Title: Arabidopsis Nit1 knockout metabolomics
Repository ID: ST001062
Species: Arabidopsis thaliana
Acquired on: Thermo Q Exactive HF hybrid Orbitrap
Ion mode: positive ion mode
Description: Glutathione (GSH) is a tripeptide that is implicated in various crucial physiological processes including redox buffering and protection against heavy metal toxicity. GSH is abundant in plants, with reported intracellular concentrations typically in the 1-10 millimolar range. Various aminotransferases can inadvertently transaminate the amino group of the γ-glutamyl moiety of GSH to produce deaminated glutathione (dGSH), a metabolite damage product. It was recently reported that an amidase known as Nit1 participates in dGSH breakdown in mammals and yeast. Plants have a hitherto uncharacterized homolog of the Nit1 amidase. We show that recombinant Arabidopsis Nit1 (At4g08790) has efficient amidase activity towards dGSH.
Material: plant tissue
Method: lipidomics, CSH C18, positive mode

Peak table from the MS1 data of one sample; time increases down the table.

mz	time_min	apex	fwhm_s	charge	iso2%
779.566	5.07	5.6e5	5	-	-
840.613	5.07	5.3e5	3	1	-
925.533	5.08	5.1e6	3	1	39
903.564	5.08	1.3e6	4	1	24
199.145	5.08	1.3e6	5	-	-
615.246	5.08	1.3e6	3	1	-
792.575	5.08	1.2e6	4	1	-
603.535	5.08	1.2e6	3	1	-
907.520	5.08	8.3e5	3	1	-
350.255	5.08	7.5e5	6	-	-
281.165	5.08	7.3e5	6	-	-
712.492	5.08	5.7e5	5	1	-
324.217	5.09	2.8e6	7	1	-
824.627	5.09	2.1e6	4	1	16
812.588	5.09	1.6e6	2	-	-
236.168	5.09	1.5e6	7	-	-
339.290	5.09	1.5e6	3	1	-
214.102	5.09	1.2e6	3	-	-
301.141	5.09	7.2e5	4	-	-
395.368	5.09	7.2e5	3	-	-
436.343	5.09	6.1e5	4	-	-
744.555	5.10	2.4e6	3	1	-
817.523	5.10	1.4e6	3	1	-
509.505	5.10	1.1e6	3	1	-
366.264	5.10	1.1e6	7	-	-
823.604	5.10	7.2e5	4	-	-
872.640	5.10	6.1e5	3	1	-
214.080	5.11	1.2e6	3	-	-
429.373	5.11	9.1e5	4	1	-
160.023	5.11	5.8e5	5	-	-
738.505	5.11	3.6e6	5	1	-
586.439	5.11	7.6e5	3	1	-
924.271	5.12	7.4e5	3	1	90
803.629	5.14	5.5e5	4	1	-
179.629	5.14	5.2e5	3	-	-
575.504	5.14	4.6e6	3	1	7
179.133	5.14	3.8e6	3	-	-
179.378	5.14	2.7e6	3	-	-
730.539	5.14	2.7e6	3	1	-
179.383	5.14	1.6e6	3	-	-
413.802	5.14	1.1e6	7	2	-
554.515	5.15	2.4e6	3	1	-
922.644	5.15	9.5e5	3	-	-
986.678	5.15	6.4e5	2	-	-
196.149	5.16	4.0e6	4	2	-
196.394	5.16	3.1e6	4	-	-
196.399	5.16	2.0e6	4	-	-
184.074	5.16	1.1e6	4	-	-
304.211	5.16	9.0e5	6	-	-
784.981	5.16	6.0e5	3	-	-
806.568	5.18	5.3e6	3	1	10
196.644	5.18	7.9e5	4	-	-
827.600	5.18	6.7e5	7	-	-
160.076	5.18	6.0e5	3	-	-
786.507	5.18	5.6e5	2	-	-
840.587	5.19	4.9e6	3	1	-
773.590	5.19	1.6e6	2	-	-
335.259	5.19	1.2e6	3	-	-
341.306	5.19	1.2e6	3	1	-
601.519	5.19	1.2e6	3	1	-
209.081	5.19	6.7e5	2	-	-
185.631	5.19	6.0e5	2	-	-
240.161	5.19	5.4e5	2	-	-
814.561	5.19	4.1e6	3	1	17
764.522	5.19	1.4e6	2	1	-
547.400	5.19	6.5e5	4	-	-
868.644	5.19	5.7e5	3	-	-
822.610	5.20	3.6e6	4	1	16
432.390	5.20	1.6e6	4	-	-
165.091	5.20	7.7e5	2	-	-
894.622	5.20	5.6e5	3	1	-
827.563	5.21	1.3e6	2	1	-
393.280	5.21	5.0e5	3	-	-
580.494	5.21	7.5e5	2	1	-
517.486	5.21	5.5e5	3	-	-
214.106	5.22	5.9e5	6	-	-
986.679	5.23	8.1e5	3	1	52
749.534	5.23	2.1e6	5	1	-
912.533	5.23	1.7e6	6	-	-
908.632	5.23	1.0e6	4	-	-
480.551	5.23	9.9e5	4	1	-
579.527	5.23	9.3e5	5	-	-
836.637	5.24	8.9e5	2	1	-
214.080	5.25	1.2e6	5	-	-
906.516	5.27	3.5e6	4	-	-
226.877	5.27	2.3e6	6	2	-
227.127	5.27	1.8e6	6	2	-
994.629	5.27	1.4e6	6	1	43
226.884	5.27	1.4e6	6	2	-
227.134	5.27	1.1e6	6	-	-
909.632	5.27	6.0e5	4	-	-
771.517	5.29	3.2e6	2	1	-
826.596	5.29	2.0e6	4	1	-
921.504	5.29	6.7e5	3	1	58
337.275	5.29	5.4e5	2	-	-
580.494	5.30	4.3e6	2	1	8
885.554	5.30	4.0e6	7	1	-
606.510	5.30	3.8e6	4	1	-
758.570	5.30	2.9e6	3	1	-
953.533	5.30	2.8e6	2	1	33
765.619	5.30	2.3e6	3	1	-
814.560	5.30	1.9e6	2	-	-
236.168	5.30	1.9e6	24	-	-
714.508	5.30	1.7e6	3	1	-
800.656	5.30	1.6e6	3	1	17
747.611	5.30	1.3e6	3	1	-
794.567	5.30	1.3e6	2	1	-
575.504	5.30	1.2e6	2	1	-
484.452	5.30	1.2e6	2	1	-
695.465	5.30	1.1e6	2	1	-
816.651	5.30	1.0e6	11	1	-
792.563	5.30	8.1e5	3	1	-
327.290	5.30	7.7e5	2	-	-
712.494	5.30	7.5e5	2	1	-
673.482	5.30	6.9e5	2	1	-
325.221	5.30	6.6e5	13	-	-
697.481	5.30	6.1e5	2	-	-
193.143	5.30	5.9e5	3	-	-
805.612	5.30	5.2e5	2	-	-
322.269	5.30	5.0e5	2	-	-
905.581	5.31	3.8e6	2	1	-
690.509	5.31	3.0e6	3	1	13
746.576	5.31	2.2e6	4	1	9
601.519	5.31	1.6e6	2	1	-
585.451	5.31	9.6e5	2	1	-
209.081	5.31	8.8e5	2	-	-
688.492	5.31	8.2e5	4	1	-
611.465	5.31	7.1e5	4	1	-
903.565	5.31	7.0e5	10	1	-
769.489	5.31	6.4e5	5	1	-
191.071	5.31	5.6e5	4	-	-
738.508	5.31	5.2e5	2	-	-
185.631	5.31	2.0e6	2	2	-
185.637	5.31	1.3e6	2	-	-
185.882	5.31	9.3e5	2	-	-
866.591	5.31	6.6e5	4	-	-
185.887	5.31	6.3e5	2	-	-
979.635	5.31	5.3e5	3	-	-
820.586	5.31	5.3e5	5	1	-
852.612	5.31	5.2e5	3	-	-
889.513	5.32	2.8e6	3	1	38
756.554	5.32	2.1e6	5	1	-
664.604	5.32	2.0e6	3	-	-
888.631	5.32	1.5e6	3	1	-
752.538	5.32	1.1e6	6	1	-
930.689	5.32	6.1e5	3	-	-
188.055	5.32	5.9e5	10	-	-
786.602	5.34	4.0e6	3	1	-
324.217	5.34	2.8e6	13	-	-
751.534	5.34	2.4e6	6	-	-
685.555	5.34	8.8e5	6	1	10
605.515	5.34	6.6e5	3	-	-
812.581	5.35	1.1e6	4	1	-
436.343	5.35	7.3e5	9	1	-
786.505	5.35	7.0e5	3	1	-
445.368	5.36	2.6e6	4	1	6
406.794	5.36	1.1e6	4	2	-
214.080	5.36	1.2e6	7	-	-
301.141	5.37	2.2e6	8	1	-
413.267	5.37	5.9e5	9	-	-
551.504	5.38	1.5e6	3	1	-
484.452	5.38	1.2e6	3	1	-
191.071	5.38	5.5e5	14	-	-
512.484	5.39	5.3e5	4	1	-
815.566	5.39	2.1e6	4	1	16
745.593	5.39	1.1e6	14	-	-
423.399	5.39	1.0e6	3	1	-
567.421	5.39	8.6e5	3	1	-
740.548	5.39	6.9e5	3	1	-
214.074	5.39	5.6e5	5	-	-
522.598	5.40	3.2e6	4	1	10
810.609	5.40	2.4e6	4	1	-
669.559	5.40	2.1e6	3	1	17
692.637	5.40	1.3e6	4	1	19
665.607	5.40	1.1e6	4	1	-
653.455	5.40	7.7e5	3	1	-
629.567	5.41	5.4e6	4	1	15
659.537	5.41	9.6e5	3	-	-
660.558	5.42	3.5e6	3	1	11
615.499	5.42	2.8e6	3	1	10
538.520	5.42	1.5e6	3	1	-
597.488	5.42	8.6e5	3	1	-
158.128	5.42	7.8e5	3	-	-
158.133	5.42	5.2e5	3	-	-
788.626	5.43	4.4e6	4	1	15
773.532	5.43	2.0e6	4	1	16
214.099	5.43	1.1e6	8	-	-
626.573	5.43	7.1e5	4	1	-
489.395	5.44	2.2e6	3	1	-
190.399	5.44	1.5e6	3	-	-
190.143	5.44	5.4e6	3	-	-
339.290	5.44	5.2e6	3	1	-
190.149	5.44	3.7e6	3	-	-
577.520	5.44	2.7e6	2	1	-
190.394	5.44	2.6e6	3	-	-
184.074	5.44	1.1e6	3	-	-
815.643	5.44	9.5e5	4	-	-
595.529	5.44	6.0e5	4	-	-
190.644	5.44	5.9e5	3	-	-
746.597	5.44	5.5e5	6	-	-
